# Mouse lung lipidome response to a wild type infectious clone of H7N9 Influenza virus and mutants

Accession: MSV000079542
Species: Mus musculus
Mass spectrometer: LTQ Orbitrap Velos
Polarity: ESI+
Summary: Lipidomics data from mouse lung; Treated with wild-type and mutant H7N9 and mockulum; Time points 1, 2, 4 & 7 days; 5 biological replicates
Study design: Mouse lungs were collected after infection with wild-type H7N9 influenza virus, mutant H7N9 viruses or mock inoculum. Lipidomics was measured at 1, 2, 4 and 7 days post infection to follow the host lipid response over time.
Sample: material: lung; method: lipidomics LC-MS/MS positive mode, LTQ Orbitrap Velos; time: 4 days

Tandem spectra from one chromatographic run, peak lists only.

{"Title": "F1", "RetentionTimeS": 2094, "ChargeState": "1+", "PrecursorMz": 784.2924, "mz": [183.9749, 185.0706, 207.9574, 209.0468, 313.2620, 364.1671, 420.3832, 421.3382, 473.3187, 474.4132, 577.5469, 599.5398, 600.5663, 642.7107, 643.6351, 647.1188, 667.3042, 686.5040, 697.5010, 724.5939, 725.5490, 726.4050, 741.6300, 748.5002, 752.8448, 765.7495, 766.5656, 767.5741], "ab": [559, 69, 168, 81, 47, 228, 61, 212, 140, 81, 103, 999, 80, 105, 439, 69, 83, 68, 153, 296, 220, 98, 61, 123, 47, 166, 195, 117]}

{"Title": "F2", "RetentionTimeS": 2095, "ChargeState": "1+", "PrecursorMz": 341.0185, "mz": [95.1270, 137.1826, 151.1953, 179.2301, 209.2149, 228.2131, 242.2430, 253.2126, 255.2851, 267.2182, 270.3042, 281.2347, 283.1343, 285.3004, 295.2738, 304.3513, 305.3425, 306.3625, 322.3097, 323.3132, 324.8033, 325.9721], "ab": [25, 31, 21, 31, 30, 29, 29, 22, 21, 39, 54, 64, 27, 35, 21, 28, 404, 34, 82, 999, 447, 86]}

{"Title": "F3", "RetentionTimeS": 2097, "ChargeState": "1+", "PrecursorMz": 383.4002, "mz": [103.0791, 104.1237, 123.1051, 135.0658, 161.2001, 175.0934, 176.1049, 177.1826, 189.1335, 203.1873, 215.1580, 219.0887, 243.2432, 247.2493, 257.2150, 271.1456, 273.2757, 281.1642, 295.1999, 301.2565, 309.2228, 323.2570, 325.1579, 327.1334, 338.2650, 347.2248, 365.2362, 366.1755], "ab": [512, 179, 137, 146, 173, 274, 135, 110, 159, 128, 122, 122, 217, 417, 215, 150, 213, 91, 102, 148, 215, 125, 195, 227, 857, 124, 999, 274]}

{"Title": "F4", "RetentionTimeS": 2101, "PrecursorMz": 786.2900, "mz": [184.0614, 185.0476, 207.9411, 365.3947, 447.2002, 475.3683, 505.3295, 578.4360, 600.4590, 601.6429, 644.6151, 645.5687, 669.2155, 687.5050, 688.7659, 699.4922, 711.5414, 723.4672, 724.4686, 725.5215, 726.6177, 727.4747, 735.3975, 738.2855, 754.7975, 767.6798, 768.6608, 769.5203], "ab": [469, 43, 72, 43, 48, 41, 70, 37, 97, 999, 47, 121, 64, 53, 43, 80, 45, 50, 35, 57, 78, 88, 49, 41, 37, 191, 245, 93]}

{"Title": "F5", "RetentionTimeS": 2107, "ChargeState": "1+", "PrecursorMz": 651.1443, "mz": [157.0470, 171.1082, 184.0953, 211.1129, 221.0706, 223.1361, 341.3558, 351.3741, 395.3294, 399.3379, 429.0548, 435.4312, 445.2233, 466.4848, 489.2857, 545.5720, 547.3961, 563.4048, 570.3451, 577.4192, 588.4087, 593.4650, 595.2030, 605.7868, 615.6316, 632.6886, 633.4750, 634.5079], "ab": [155, 165, 256, 142, 162, 154, 999, 173, 160, 144, 195, 222, 649, 188, 172, 146, 172, 148, 189, 168, 233, 191, 654, 160, 176, 550, 904, 260]}

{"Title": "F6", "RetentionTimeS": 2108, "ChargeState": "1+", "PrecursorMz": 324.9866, "mz": [123.1036, 137.0877, 151.1250, 163.8880, 180.9439, 193.1290, 199.2567, 207.1200, 223.2496, 225.1193, 229.2012, 237.1504, 251.1426, 259.3187, 263.0997, 265.2137, 266.1722, 268.2466, 279.1939, 280.2300, 281.0259, 283.1934, 284.1426, 289.3028, 293.1697, 306.2600, 307.3038, 308.2783], "ab": [110, 56, 83, 36, 51, 81, 35, 54, 35, 45, 38, 58, 102, 82, 34, 237, 56, 40, 184, 108, 44, 54, 103, 151, 74, 198, 999, 99]}

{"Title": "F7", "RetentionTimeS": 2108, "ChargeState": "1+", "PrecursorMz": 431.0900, "mz": [98.9843, 147.0652, 149.0450, 150.0437, 151.0417, 167.0553, 169.0511, 208.9531, 210.9501, 225.0430, 227.0395, 311.2955, 326.9860, 341.0178, 342.0179, 343.0158, 344.9928, 359.0282, 360.0291, 361.0262, 431.0893], "ab": [789, 21, 342, 37, 125, 79, 27, 155, 82, 41, 34, 37, 62, 110, 83, 623, 33, 163, 150, 999, 86]}

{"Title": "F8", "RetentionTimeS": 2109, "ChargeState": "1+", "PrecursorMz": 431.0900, "mz": [209.0096, 237.0375, 318.9868, 320.9707, 341.0560, 342.0685, 343.0348, 343.8577, 360.9434, 413.4417], "ab": [30, 50, 106, 233, 184, 148, 999, 26, 34, 32]}

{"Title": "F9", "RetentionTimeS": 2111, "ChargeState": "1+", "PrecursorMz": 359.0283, "mz": [95.0648, 119.1389, 129.1254, 137.1130, 169.1394, 201.1620, 211.0819, 233.1740, 261.2397, 267.2248, 269.0229, 270.0826, 271.0607, 284.2446, 295.2672, 296.2271, 299.3249, 300.3494, 301.1964, 302.2646, 303.2849, 313.1318, 314.1926, 315.2502, 316.1499, 340.3441, 341.2427, 342.3098], "ab": [83, 110, 78, 110, 122, 278, 86, 80, 163, 145, 226, 94, 230, 90, 79, 304, 293, 97, 96, 131, 151, 303, 829, 181, 91, 107, 999, 355]}

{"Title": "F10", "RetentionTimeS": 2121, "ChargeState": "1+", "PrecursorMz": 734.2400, "mz": [183.9689, 208.9718, 223.0421, 224.0448, 225.0681, 283.0235, 297.1729, 299.0094, 355.1266, 356.0579, 357.1161, 358.0792, 359.1490, 371.1478, 372.1431, 373.1215, 374.0619, 375.0892, 430.1591, 431.1155, 432.0998, 433.0680, 446.1228, 447.0878, 448.1567, 449.1776, 670.2753, 671.1711], "ab": [999, 62, 64, 54, 80, 57, 48, 48, 49, 73, 115, 99, 64, 125, 66, 305, 89, 146, 101, 381, 172, 314, 77, 299, 184, 290, 102, 302]}

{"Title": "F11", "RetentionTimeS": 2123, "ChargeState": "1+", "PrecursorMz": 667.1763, "mz": [148.8082, 273.8727, 279.1144, 280.1203, 280.2418, 313.9123, 327.2097, 336.1797, 409.4096, 435.1622, 497.6913, 510.1864, 511.1894, 567.2585, 571.6882, 603.9141, 622.3135, 623.3160], "ab": [48, 42, 64, 54, 48, 43, 55, 69, 48, 52, 41, 200, 294, 92, 52, 63, 157, 999]}

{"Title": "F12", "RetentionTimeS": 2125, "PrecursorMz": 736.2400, "mz": [183.9966, 184.9745, 186.0545, 299.1313, 301.2479, 357.0945, 359.2394, 360.1824, 372.1232, 373.1340, 374.0903, 375.1425, 431.1742, 432.1114, 433.1336, 434.1580, 435.0685, 446.3214, 447.1483, 448.1105, 449.2303, 450.1254, 451.1208, 551.5807, 672.2524, 673.2494, 718.3781, 719.2648], "ab": [999, 205, 35, 45, 34, 45, 77, 31, 35, 102, 56, 69, 44, 67, 157, 101, 85, 49, 103, 109, 151, 84, 79, 84, 69, 159, 182, 45]}

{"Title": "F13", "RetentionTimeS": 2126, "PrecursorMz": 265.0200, "mz": [109.1337, 127.1136, 131.1547, 133.0840, 137.1403, 141.0888, 149.0437, 163.1750, 165.1476, 169.1704, 177.1707, 179.2038, 181.2021, 187.2313, 189.1512, 195.1773, 205.2272, 206.2118, 207.1674, 209.1546, 219.2160, 220.9984, 223.1717, 229.2097, 237.2592, 246.2710, 247.1908, 248.0510], "ab": [51, 29, 36, 29, 44, 28, 85, 33, 35, 24, 38, 23, 80, 28, 22, 55, 97, 47, 94, 30, 165, 28, 75, 127, 41, 78, 999, 228]}

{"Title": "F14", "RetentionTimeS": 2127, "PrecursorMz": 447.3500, "mz": [85.1203, 141.0373, 148.9057, 289.0493, 307.1440, 343.0002, 402.4093, 429.4317, 430.3901, 431.1017, 432.0085], "ab": [62, 264, 20, 341, 123, 43, 20, 92, 47, 999, 25]}

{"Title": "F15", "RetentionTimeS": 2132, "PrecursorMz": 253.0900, "mz": [113.0738, 123.1230, 136.9434, 147.1754, 151.1861, 155.1315, 169.0697, 175.1410, 177.0785, 179.0721, 181.1711, 192.9037, 194.9995, 195.8451, 197.1253, 207.2087, 210.0755, 210.9709, 217.1731, 217.8561, 235.1487, 235.9174], "ab": [21, 49, 38, 40, 28, 20, 110, 26, 68, 58, 51, 171, 519, 25, 55, 88, 39, 660, 212, 25, 999, 71]}

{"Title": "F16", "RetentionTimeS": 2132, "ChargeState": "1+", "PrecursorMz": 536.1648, "mz": [147.0657, 149.0450, 167.0555, 221.0844, 223.0638, 225.0430, 239.0949, 281.0515, 283.0299, 299.0621, 326.9662, 341.0184, 344.9764, 355.0716, 359.0287, 415.0370], "ab": [39, 665, 167, 120, 85, 79, 54, 723, 26, 999, 98, 88, 339, 24, 145, 180]}

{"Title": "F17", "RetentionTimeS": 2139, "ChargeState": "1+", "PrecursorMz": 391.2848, "mz": [71.0906, 113.0428, 148.9361, 166.9211, 259.9672, 261.0327, 279.0923, 331.2567, 373.3357], "ab": [131, 366, 964, 204, 27, 274, 999, 23, 57]}

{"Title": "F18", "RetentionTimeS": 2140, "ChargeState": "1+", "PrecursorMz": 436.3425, "mz": [95.0861, 98.9844, 100.1123, 113.0191, 128.0687, 140.1423, 149.0232, 163.0288, 180.1999, 182.1120, 188.8260, 212.1072, 212.9575, 312.2654, 324.2324, 385.2027], "ab": [46, 261, 528, 26, 25, 24, 204, 23, 26, 27, 24, 277, 23, 30, 999, 30]}

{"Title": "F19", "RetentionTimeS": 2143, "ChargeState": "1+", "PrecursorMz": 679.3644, "mz": [183.9819, 267.0828, 333.3219, 359.2928, 405.1277, 494.4550, 495.4457, 533.7341, 549.4163, 559.3448, 581.5392, 591.5906, 592.8963, 593.9617, 616.6497, 618.5931, 619.5350, 620.6522, 621.5271, 623.5273, 633.5051, 634.5898, 643.5983, 647.6357, 649.2009, 660.6523, 661.6267, 662.5946], "ab": [129, 126, 95, 97, 156, 266, 114, 97, 142, 122, 132, 128, 165, 99, 229, 99, 335, 230, 119, 140, 270, 205, 102, 111, 101, 132, 999, 642]}

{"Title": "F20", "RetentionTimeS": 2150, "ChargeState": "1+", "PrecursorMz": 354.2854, "mz": [103.0549, 175.0694, 266.9886, 309.2176, 336.2898, 337.2310], "ab": [999, 804, 108, 45, 114, 440]}

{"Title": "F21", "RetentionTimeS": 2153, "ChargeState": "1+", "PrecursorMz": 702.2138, "mz": [223.1249, 281.1536, 297.1016, 341.1113, 355.2054, 364.2589, 365.2992, 371.1465, 429.1535, 445.0997, 445.8792, 460.2489, 503.3934, 517.5322, 519.1001, 561.4492, 572.3461, 603.6241, 604.4585, 639.3729, 642.8654, 643.7876, 644.4822, 664.8991, 666.0775, 667.2436, 684.4186, 685.4570], "ab": [118, 63, 217, 47, 193, 266, 93, 461, 433, 999, 51, 99, 67, 206, 95, 50, 44, 54, 129, 117, 67, 121, 95, 49, 172, 633, 404, 349]}

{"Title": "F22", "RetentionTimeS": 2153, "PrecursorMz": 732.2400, "mz": [184.0049, 223.0524, 225.0552, 281.0799, 297.0174, 341.0415, 355.0750, 356.0538, 357.0712, 371.0528, 372.1298, 373.1374, 429.0836, 430.1697, 431.0889, 445.1183, 446.0721, 447.1762, 521.1826, 547.5713, 653.2090, 668.4893, 669.2655, 714.5840, 715.6699], "ab": [999, 42, 23, 43, 31, 20, 51, 36, 83, 132, 56, 119, 156, 91, 311, 103, 107, 256, 34, 22, 24, 33, 162, 51, 31]}

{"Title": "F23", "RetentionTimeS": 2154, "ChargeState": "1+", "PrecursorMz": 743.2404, "mz": [286.1854, 407.3472, 425.3052, 431.1848, 433.3721, 439.3549, 446.3228, 459.2289, 481.2984, 548.3970, 549.4656, 559.6244, 569.5207, 570.5789, 571.6310, 600.5459, 601.5092, 625.4935, 630.5178, 645.6135, 655.8907, 667.4556, 683.4197, 684.5645, 685.7611, 697.7075, 698.6846, 725.6387], "ab": [140, 164, 186, 152, 107, 122, 197, 250, 115, 237, 135, 126, 143, 257, 471, 182, 132, 106, 127, 311, 286, 180, 800, 341, 191, 277, 412, 999]}

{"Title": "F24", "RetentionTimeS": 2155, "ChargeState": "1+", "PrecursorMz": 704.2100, "mz": [184.0285, 185.0460, 355.0987, 362.1783, 371.2153, 372.1489, 373.1379, 429.3237, 430.1831, 445.2242, 446.2773, 447.2106, 464.3611, 563.6478, 566.6229, 599.4573, 605.8359, 606.6101, 630.7482, 644.5814, 645.9131, 646.6853, 652.8721, 669.1495, 681.9747, 685.7256, 686.6144, 687.4601], "ab": [999, 80, 106, 97, 77, 133, 86, 124, 151, 160, 122, 451, 108, 326, 110, 94, 162, 91, 81, 98, 159, 130, 78, 433, 92, 374, 685, 284]}

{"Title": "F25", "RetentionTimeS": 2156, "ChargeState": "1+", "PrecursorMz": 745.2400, "mz": [184.0233, 184.8173, 461.3968, 465.4192, 550.2118, 573.2807, 576.6737, 604.6583, 615.4818, 621.5403, 629.4781, 646.5747, 647.6642, 658.6536, 669.2438, 677.9043, 684.8727, 685.6862, 686.6438, 701.8925, 709.6610, 710.4548, 716.2301, 722.8887, 726.6057, 727.5670, 728.4652, 736.0211], "ab": [452, 90, 99, 95, 120, 108, 109, 285, 113, 269, 90, 124, 182, 128, 96, 157, 131, 592, 458, 101, 160, 198, 94, 124, 480, 999, 404, 110]}

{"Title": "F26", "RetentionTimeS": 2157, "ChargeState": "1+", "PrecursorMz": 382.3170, "mz": [103.0362, 124.1411, 175.0553, 252.1898, 311.3253, 322.2722, 323.2056, 326.2482, 337.1466, 347.2155, 364.2404, 365.3509], "ab": [999, 21, 493, 28, 20, 36, 51, 32, 225, 30, 339, 144]}

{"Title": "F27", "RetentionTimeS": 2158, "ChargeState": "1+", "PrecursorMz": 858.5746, "mz": [100.0551, 110.0212, 111.9931, 120.9661, 132.0606, 137.0531, 151.1511, 184.0733, 207.9979, 212.9941, 341.3048, 373.7192, 377.7040, 414.6759, 427.4308, 452.9821, 461.7453, 487.2199, 651.5315, 673.5167, 691.5275, 699.7135, 771.4880, 823.4196], "ab": [25, 46, 24, 216, 21, 23, 28, 355, 999, 23, 33, 25, 24, 26, 29, 30, 27, 68, 168, 445, 35, 25, 555, 26]}

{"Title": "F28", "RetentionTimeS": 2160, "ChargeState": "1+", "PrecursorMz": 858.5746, "mz": [207.9958, 651.6587, 655.6108, 671.7061, 672.9270, 673.5970, 691.6705, 760.6251, 771.5621, 772.6555, 822.5519, 840.6150, 841.5476], "ab": [110, 99, 20, 24, 42, 999, 42, 102, 801, 26, 63, 170, 24]}

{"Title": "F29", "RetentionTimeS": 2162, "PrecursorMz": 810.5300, "mz": [183.9316, 207.9745, 421.3400, 603.5244, 616.2562, 623.4437, 624.6388, 625.5444, 669.5326, 687.8885, 712.5109, 723.5238, 747.5547, 750.4336, 751.6165, 776.3672, 792.5172, 793.6221], "ab": [126, 63, 25, 56, 24, 22, 43, 999, 100, 28, 56, 99, 35, 54, 128, 22, 175, 80]}

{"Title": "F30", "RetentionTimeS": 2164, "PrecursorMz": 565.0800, "mz": [195.0308, 215.2121, 307.1660, 335.1626, 355.2144, 371.0464, 371.9984, 423.3156, 424.4156, 449.3859, 453.0156, 477.2329, 483.3812, 491.4751, 502.2967, 504.4467, 505.4068, 507.2293, 509.1572, 519.5419, 523.3238, 528.7578, 529.6154, 535.2173, 546.4090, 547.4146, 548.3784, 553.8586], "ab": [28, 30, 25, 51, 36, 999, 30, 42, 34, 36, 36, 61, 37, 37, 36, 36, 103, 47, 219, 47, 29, 35, 40, 29, 130, 327, 26, 35]}

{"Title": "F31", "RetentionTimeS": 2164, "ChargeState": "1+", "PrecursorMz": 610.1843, "mz": [100.1116, 147.0664, 149.0448, 167.0553, 184.0739, 221.0842, 223.0649, 225.0425, 239.0950, 266.9991, 268.9774, 281.0513, 285.0098, 299.0617, 326.9644, 339.0375, 341.0202, 344.9762, 355.0699, 359.0316, 400.9843, 415.0368, 418.9941], "ab": [26, 30, 476, 93, 42, 549, 22, 77, 265, 142, 48, 324, 999, 450, 33, 41, 21, 159, 833, 20, 217, 65, 176]}

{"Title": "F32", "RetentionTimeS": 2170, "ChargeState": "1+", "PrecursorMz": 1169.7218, "mz": [431.4833, 496.3680, 536.9739, 580.4308, 621.7317, 784.2996, 825.6143, 832.2347, 873.6394, 878.7026, 887.6831, 900.4990, 975.7280, 991.1017, 1028.5868, 1035.7617, 1058.5227, 1063.4109, 1082.8220, 1084.8936, 1109.8209, 1111.7690, 1114.6580, 1125.8341, 1133.5138, 1151.6917, 1153.2366, 1160.3857], "ab": [429, 210, 335, 200, 217, 210, 220, 285, 312, 311, 265, 198, 236, 185, 222, 459, 243, 195, 305, 273, 411, 534, 292, 445, 591, 999, 216, 375]}

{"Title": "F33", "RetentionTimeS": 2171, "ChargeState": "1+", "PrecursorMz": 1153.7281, "mz": [264.2719, 265.3313, 320.1197, 448.9228, 502.7009, 520.5285, 521.5744, 672.5950, 683.6421, 684.7865, 747.4910, 749.6805, 845.4813, 846.7213, 847.5243, 968.9750, 1005.2354, 1013.5858, 1016.5259, 1068.6962, 1097.6128, 1109.7349, 1117.9435, 1118.5450, 1135.7849, 1136.3864, 1137.1587, 1145.9684], "ab": [130, 219, 88, 80, 258, 308, 373, 142, 93, 87, 78, 116, 609, 999, 173, 96, 168, 124, 149, 80, 120, 177, 112, 95, 432, 146, 109, 173]}

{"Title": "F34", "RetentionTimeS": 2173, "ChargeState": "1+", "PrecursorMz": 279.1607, "mz": [123.1295, 125.0388, 149.0030, 167.1057, 203.1979, 205.0004, 207.1208, 219.2289, 221.1991, 223.2327, 243.2292, 251.1449, 261.2284, 262.2013], "ab": [24, 20, 229, 94, 21, 999, 21, 50, 29, 39, 65, 26, 155, 45]}

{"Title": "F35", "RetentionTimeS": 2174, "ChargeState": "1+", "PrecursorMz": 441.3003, "mz": [111.0988, 129.0847, 211.2582, 251.0877, 269.2041, 283.2369, 284.1881, 287.2214, 301.2487, 315.2159, 317.1331, 329.2573, 338.1971, 341.2431, 353.1321, 361.4462, 367.3462, 379.3597, 381.2959, 383.2413, 385.3683, 396.4241, 397.2691, 405.3657, 423.1960, 424.2384, 425.3065, 431.7713], "ab": [134, 184, 64, 76, 586, 766, 80, 130, 273, 351, 66, 121, 117, 127, 156, 94, 62, 62, 209, 332, 530, 449, 96, 158, 999, 455, 77, 73]}

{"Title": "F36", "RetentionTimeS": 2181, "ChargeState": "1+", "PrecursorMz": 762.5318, "mz": [184.0051, 577.5952, 578.8545, 621.5530, 744.5262, 745.4272], "ab": [183, 999, 24, 231, 48, 24]}

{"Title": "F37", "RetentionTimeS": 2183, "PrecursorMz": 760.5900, "mz": [184.0146, 280.9869, 282.0225, 283.0290, 341.0676, 342.0506, 355.1440, 417.0142, 429.0421, 431.1805, 432.1409, 473.3015, 503.1798, 504.0854, 505.1532, 506.1342, 547.4259, 575.5729, 697.3787, 702.5938, 742.5880, 743.5977], "ab": [999, 135, 127, 115, 23, 21, 32, 23, 39, 110, 25, 22, 40, 101, 198, 47, 23, 349, 31, 28, 111, 44]}

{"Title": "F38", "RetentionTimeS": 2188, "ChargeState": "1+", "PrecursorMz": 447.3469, "mz": [83.1055, 85.1050, 99.0629, 141.0153, 149.0307, 166.9666, 289.1115, 307.1291, 343.0692, 345.0139, 366.2892, 384.1107, 387.0531, 388.1501, 389.2668, 402.2835, 411.4812, 429.3276, 430.1999, 431.0590], "ab": [21, 186, 207, 760, 46, 37, 999, 381, 46, 20, 25, 26, 60, 29, 32, 58, 30, 164, 50, 624]}

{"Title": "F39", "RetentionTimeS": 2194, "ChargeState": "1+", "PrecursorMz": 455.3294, "mz": [145.0973, 163.0018, 198.0795, 199.0043, 251.0886, 295.0804, 315.2042, 334.0718, 367.1400, 381.1168, 392.2483, 395.2806, 397.1812, 410.3854, 411.1160, 412.0637, 413.1865, 436.8004, 437.4488, 438.3422], "ab": [101, 547, 21, 999, 20, 21, 21, 24, 20, 31, 62, 90, 61, 76, 46, 22, 35, 23, 244, 75]}

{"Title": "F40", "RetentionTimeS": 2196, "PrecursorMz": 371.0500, "mz": [116.9683, 118.9839, 159.0151, 192.8975, 195.0361, 268.9502, 310.9974, 329.0080, 353.0442, 371.0550], "ab": [153, 20, 29, 23, 999, 83, 99, 111, 43, 59]}

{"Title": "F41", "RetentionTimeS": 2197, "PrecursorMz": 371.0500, "mz": [110.9631, 129.0113, 147.0725, 160.9838, 194.9750, 241.1153, 259.1371, 259.9080, 268.3293, 269.0619, 286.8758, 294.9617, 311.0217, 313.1657, 314.1725, 315.2547, 325.1692, 326.3083, 329.0136, 353.1836, 354.1695, 355.0835], "ab": [23, 98, 88, 28, 222, 117, 307, 24, 24, 37, 28, 124, 113, 32, 96, 37, 35, 43, 999, 204, 30, 368]}

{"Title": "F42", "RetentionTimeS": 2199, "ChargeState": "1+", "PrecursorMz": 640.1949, "mz": [281.0496, 296.9701, 299.0408, 355.0348, 371.1452, 373.0725, 445.0302, 455.3503, 477.8521, 503.0107, 535.2302, 537.0115, 551.3590, 563.5922, 576.6288, 577.5164, 579.8709, 581.5421, 582.3656, 583.2942, 584.3242, 593.3731, 595.0468, 605.2750, 621.8099, 622.4725, 623.4119, 624.2766], "ab": [999, 542, 347, 468, 749, 195, 67, 431, 87, 68, 170, 89, 62, 77, 105, 220, 63, 65, 254, 582, 168, 76, 958, 69, 266, 466, 109, 77]}

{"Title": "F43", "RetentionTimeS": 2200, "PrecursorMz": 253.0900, "mz": [59.0876, 111.0629, 125.1354, 127.1660, 129.0943, 137.1761, 141.1369, 153.0994, 154.9583, 165.0813, 169.0417, 175.0844, 177.1515, 179.2154, 189.2177, 193.0545, 194.2027, 195.0223, 196.0997, 197.1856, 207.1798, 211.0141, 212.0212, 217.2249, 225.1505, 235.2112, 244.1418], "ab": [522, 31, 62, 30, 20, 67, 35, 30, 28, 29, 134, 80, 54, 70, 61, 147, 21, 898, 51, 155, 154, 749, 62, 284, 32, 999, 32]}

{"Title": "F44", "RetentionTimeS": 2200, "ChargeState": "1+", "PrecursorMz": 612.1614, "mz": [100.1124, 149.0448, 151.0418, 167.0536, 221.0845, 222.0855, 223.0801, 239.0947, 241.0910, 281.0514, 282.0524, 283.0493, 285.0099, 286.0102, 287.0064, 299.0623, 300.0606, 301.0599, 346.9774, 355.0700, 356.0704, 357.0680, 401.9831, 402.9814, 415.0390, 417.0356, 420.9959, 491.0522], "ab": [33, 215, 36, 48, 290, 91, 102, 143, 61, 119, 44, 87, 263, 108, 198, 181, 54, 109, 37, 582, 340, 999, 36, 144, 40, 112, 43, 34]}

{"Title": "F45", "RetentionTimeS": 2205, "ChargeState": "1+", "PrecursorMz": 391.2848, "mz": [113.0922, 149.0076, 166.9785, 261.0267, 279.1246, 279.9298, 333.4135, 373.3737], "ab": [328, 959, 208, 204, 999, 22, 20, 51]}

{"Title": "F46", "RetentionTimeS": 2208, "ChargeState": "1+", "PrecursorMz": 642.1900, "mz": [281.1050, 282.0420, 283.0117, 297.1508, 299.0454, 301.0075, 355.2033, 356.3130, 357.1302, 371.2063, 372.9786, 375.1856, 384.2392, 505.1687, 537.2128, 538.1838, 539.4938, 543.2882, 579.4084, 581.4731, 584.4438, 596.5629, 597.2389, 606.5480, 607.4102, 623.6216, 624.5139, 625.4302], "ab": [450, 270, 594, 298, 640, 157, 391, 196, 191, 163, 615, 196, 160, 160, 487, 196, 182, 152, 405, 168, 343, 209, 999, 182, 238, 609, 965, 408]}

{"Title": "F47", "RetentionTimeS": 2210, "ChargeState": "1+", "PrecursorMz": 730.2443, "mz": [100.8676, 115.8819, 141.9442, 168.9619, 169.9541, 176.1102, 184.0733, 195.0063, 196.0614, 225.9911, 271.1761, 277.2173, 355.0662, 394.1151, 437.4351, 589.4813, 691.6108], "ab": [32, 24, 26, 32, 22, 23, 999, 31, 25, 26, 24, 127, 53, 26, 30, 214, 24]}

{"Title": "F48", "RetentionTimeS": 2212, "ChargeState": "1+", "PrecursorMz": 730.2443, "mz": [184.1174, 207.0383, 223.0058, 281.0012, 297.0470, 355.0225, 364.2396, 367.3135, 371.0388, 392.3713, 429.0742, 444.2791, 445.0590, 446.0334, 519.1453, 589.5023, 631.5092, 632.5509, 650.4720, 651.1101, 666.5942, 667.2253, 670.2875, 671.7534, 685.4934, 695.0276, 712.6180, 713.5243], "ab": [241, 67, 66, 80, 121, 335, 49, 29, 349, 29, 462, 39, 608, 29, 82, 999, 49, 24, 29, 48, 48, 169, 98, 38, 50, 29, 134, 80]}

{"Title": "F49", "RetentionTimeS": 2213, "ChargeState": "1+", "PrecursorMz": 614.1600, "mz": [280.9982, 282.0844, 283.0895, 297.1270, 298.2657, 299.1330, 301.1417, 325.2059, 355.1052, 356.1340, 357.1349, 358.1444, 359.1265, 371.0750, 372.1693, 373.1989, 374.1109, 375.0395, 415.2673, 533.4882, 551.4895, 554.3960, 556.5035, 569.4023, 579.4238, 595.5266, 597.0793, 597.9005], "ab": [169, 70, 147, 94, 61, 214, 37, 36, 90, 66, 229, 77, 112, 56, 61, 174, 28, 42, 48, 54, 43, 72, 33, 85, 32, 114, 999, 28]}

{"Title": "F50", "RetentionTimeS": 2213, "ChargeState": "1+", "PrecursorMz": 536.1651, "mz": [147.0656, 149.0451, 167.0556, 221.0847, 223.0638, 225.0434, 239.0956, 281.0517, 283.0325, 299.0623, 326.9662, 341.0184, 344.9767, 355.0714, 359.0294, 415.0374, 503.1079], "ab": [29, 557, 121, 113, 87, 46, 52, 728, 20, 999, 60, 103, 228, 31, 146, 441, 25]}

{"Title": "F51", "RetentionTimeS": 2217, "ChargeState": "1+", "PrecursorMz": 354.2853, "mz": [103.0541, 175.0757, 266.9944, 309.2151, 337.2528], "ab": [999, 679, 38, 23, 359]}
